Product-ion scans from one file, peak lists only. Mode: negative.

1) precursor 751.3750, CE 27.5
strong (>40%) | 75.007
weak (<10%) | 59.013 72.992 76.011 89.023 101.023 277.217 397.135 415.145

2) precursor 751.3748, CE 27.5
strong (>40%) | 75.007
weak (<10%) | 59.012 71.012 72.992 76.011 89.023 101.023 108.044 113.023 171.102 197.118 207.102 209.117 223.134 224.137 225.113 235.082 253.093 277.217 289.182 290.184 291.195 397.135 415.145

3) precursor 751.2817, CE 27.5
strong (>40%) | 237.149 281.139 443.156
medium (10-40%) | 59.013 123.080 171.117
weak (<10%) | 57.033 71.013 73.028 83.049 85.028 87.007 101.023 113.023 121.064 125.023 150.031 161.044 165.055 189.128 201.128 207.139 223.061 238.152 269.103 282.142 401.145 444.158

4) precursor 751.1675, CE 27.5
strong (>40%) | 285.040
medium (10-40%) | 133.029
weak (<10%) | 57.033 59.013 65.002 71.012 72.992 83.012 85.028 89.023 96.959 107.013 113.023 125.023 137.024 149.023 150.031 151.003 165.055 169.014 175.039 199.039 211.134 217.050 243.028 286.044 443.118 604.024

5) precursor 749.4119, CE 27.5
strong (>40%) | 749.411
medium (10-40%) | 59.012 71.013 75.008 85.028 99.008 113.023 223.134 293.213
weak (<10%) | 55.017 57.033 72.992 87.007 89.023 95.012 117.018 129.018 169.013 175.023 195.139 197.154 205.123 215.834 249.062 348.180 473.201 543.283 583.122

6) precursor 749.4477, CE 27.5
strong (>40%) | 749.448
medium (10-40%) | 59.012
weak (<10%) | 71.012 72.992 73.028 78.958 85.028 86.000 87.007 96.959 101.023 103.039 131.034 134.180 147.895 150.145 152.995 167.101 173.884 209.117 352.240 394.953 423.133 453.337 471.348 731.441 732.439 743.474

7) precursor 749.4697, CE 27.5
strong (>40%) | 209.118
medium (10-40%) | 227.128 521.333
weak (<10%) | 59.013 71.013 73.028 80.026 81.033 83.049 84.021 85.028 89.023 95.049 101.023 113.024 119.034 125.023 150.031 163.112 165.055 165.127 169.013 191.107 210.121 228.132 359.282 522.336

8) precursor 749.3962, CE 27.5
strong (>40%) | 209.118 211.134
medium (10-40%) | 59.012 61.987 75.008 125.024 169.013 227.128
weak (<10%) | 70.005 70.009 71.013 72.992 78.918 78.958 83.049 88.987 96.959 101.023 137.024 163.112 165.128 183.138 210.121 212.137 235.081 253.092 291.196 447.222

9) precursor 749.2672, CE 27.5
strong (>40%) | 319.130 569.240 613.231 645.257
medium (10-40%) | 59.013 122.060 201.103 229.098 301.119 527.229 629.262 673.251
weak (<10%) | 136.039 149.023 213.103 223.061 229.134 239.118 257.129 283.109 320.134 386.149 404.161 551.229 570.241 614.232 646.259 705.280

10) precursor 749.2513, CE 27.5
strong (>40%) | 71.012 85.028 113.023 267.072 749.251
medium (10-40%) | 59.013 75.007 87.008 95.013 99.008 161.133 187.112 205.123 249.062
weak (<10%) | 57.033 72.992 83.013 89.023 101.023 103.003 117.018 125.023 129.018 169.013 175.024 205.071 481.171 573.216

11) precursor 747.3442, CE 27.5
strong (>40%) | 703.355
medium (10-40%) | 59.013 71.013 75.007 85.028 113.023 520.209 704.357
weak (<10%) | 57.033 72.992 73.028 78.958 83.012 87.007 89.023 95.013 99.008 101.023 122.060 125.024 175.024 292.083 307.108 351.099 488.184 548.203 580.230 611.249

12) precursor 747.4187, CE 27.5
strong (>40%) | 59.012
medium (10-40%) | 147.081 191.071
weak (<10%) | 60.016 106.041 108.021 125.023 149.060 209.081 251.092 451.331

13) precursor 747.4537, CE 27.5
strong (>40%) | 255.233 715.428 747.454
medium (10-40%) | 59.013 71.013 75.007 85.028 87.008 99.008 113.023 209.118 716.430
weak (<10%) | 57.033 72.992 73.028 84.020 89.023 95.013 103.002 115.003 117.018 163.112 175.024 210.121 227.128 249.061 256.237 505.301

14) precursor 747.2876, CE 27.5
strong (>40%) | 59.013 71.013 89.023 162.031
medium (10-40%) | 85.028 101.023 113.023 119.034 177.055 179.055 359.151
weak (<10%) | 58.005 72.992 87.008 95.013 121.028 131.034 143.034 145.028 161.024 161.045 175.039 180.042 190.063 191.071 195.065 205.086 537.216

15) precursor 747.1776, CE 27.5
strong (>40%) | 179.071 193.014
medium (10-40%) | 125.023 146.036 151.003 153.018 161.060 175.003 178.998 301.035 319.045
weak (<10%) | 57.033 65.002 83.013 107.013 109.028 137.023 139.039 147.008 152.011 164.047 165.019 167.034 169.013 191.035 194.017 215.034 257.045

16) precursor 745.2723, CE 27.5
strong (>40%) | 59.013 71.013 89.023 162.031 177.055
medium (10-40%) | 85.028 101.023 113.023 119.034 136.016 151.039 166.026 179.055 387.146
weak (<10%) | 58.005 72.992 87.008 95.013 131.034 143.034 145.028 161.024 161.045 165.055 181.050 195.066 547.196 641.223

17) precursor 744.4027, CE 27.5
strong (>40%) | 61.987
weak (<10%) | 59.012 71.013 101.023 283.265 284.267 398.140 399.141 400.143

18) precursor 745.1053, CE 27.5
strong (>40%) | 125.023 169.013 289.072 441.082
medium (10-40%) | 150.031 593.094
weak (<10%) | 59.013 71.013 89.023 97.028 109.028 123.044 137.023 145.028 149.023 151.039 161.060 165.019 165.055 170.017 193.014 195.065 203.071 205.050 245.081 271.062 442.086 594.096

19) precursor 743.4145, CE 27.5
strong (>40%) | 78.958 152.995 281.248
medium (10-40%) | 99.876 171.101 197.251 225.114 277.217 412.813 560.449

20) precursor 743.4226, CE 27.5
strong (>40%) | 171.102
medium (10-40%) | 59.013 253.093 293.212
weak (<10%) | 71.013 89.023 99.103 101.023 113.023 125.023 141.017 161.045 169.014 172.105 195.139 209.118 210.121 235.082 275.201 277.218 294.216 295.228 296.231 297.233 299.014 323.097 381.826 407.193

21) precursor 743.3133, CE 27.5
strong (>40%) | 59.013
medium (10-40%) | 269.103
weak (<10%) | 60.016 71.013 73.028 83.012 85.028 89.023 99.008 101.023 113.023 125.024 153.091 159.029 161.045 167.035 225.076 225.149 311.114 387.202

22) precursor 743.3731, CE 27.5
strong (>40%) | 88.987
medium (10-40%) | 60.992 89.023 209.118
weak (<10%) | 59.012 61.987 71.013 75.008 87.008 88.003 125.023 171.102 201.113 202.117 210.120 211.124 240.753 253.093 277.217 278.221 279.223 293.213 403.359 450.117

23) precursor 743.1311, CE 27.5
strong (>40%) | 85.028 209.030
medium (10-40%) | 125.024 191.019
weak (<10%) | 54.970 57.033 59.012 68.915 71.013 72.992 89.023 96.968 111.007 129.018 133.013 135.044 137.023 147.029 149.025 161.024 169.013 177.019 301.033 371.063

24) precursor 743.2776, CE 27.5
strong (>40%) | 209.081
medium (10-40%) | 165.091 371.135
weak (<10%) | 81.033 83.012 122.036 123.080 125.023 125.060 151.002 210.085

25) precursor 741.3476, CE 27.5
strong (>40%) | 209.118
medium (10-40%) | 227.129 741.343
weak (<10%) | 59.013 71.012 85.028 101.023 163.112 165.127 210.121 235.081 253.093 315.144 445.207 492.729

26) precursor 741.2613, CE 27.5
strong (>40%) | 59.012 208.037 223.061 741.261
medium (10-40%) | 125.023 137.096 149.011 149.024 164.047 169.013 181.086 193.014 197.118 224.056 241.108 517.199
weak (<10%) | 57.033 96.959 137.024 150.019 152.011 163.039 164.034 179.071 179.107 209.045 223.097 357.098

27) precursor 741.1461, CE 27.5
strong (>40%) | 121.028 165.018
medium (10-40%) | 357.061
weak (<10%) | 59.012 77.038 122.032 141.016 166.022 181.065 191.034 225.055 313.072 741.148

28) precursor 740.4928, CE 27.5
strong (>40%) | 61.987
medium (10-40%) | 679.502 680.505
weak (<10%) | 59.013 81.033 83.049 84.052 225.160 226.164 453.338 678.500

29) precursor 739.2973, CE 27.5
strong (>40%) | 271.025 300.027 739.298
medium (10-40%) | 59.013 151.003 243.029 255.029 279.233 299.021 301.035 457.127
weak (<10%) | 78.958 107.013 125.024 152.995 178.997 199.039 209.118 211.133 226.027 227.034 254.021 271.055 272.029 280.235 293.211 299.994 309.206

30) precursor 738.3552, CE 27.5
strong (>40%) | 61.987
weak (<10%) | 59.012 71.012 277.217 278.221 399.141

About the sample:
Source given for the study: Indigofera bungeana
Instrument: Q Exactive
Dataset: Reference metabolome of Indigofera bungeana, several tissues, redundant spectra removed
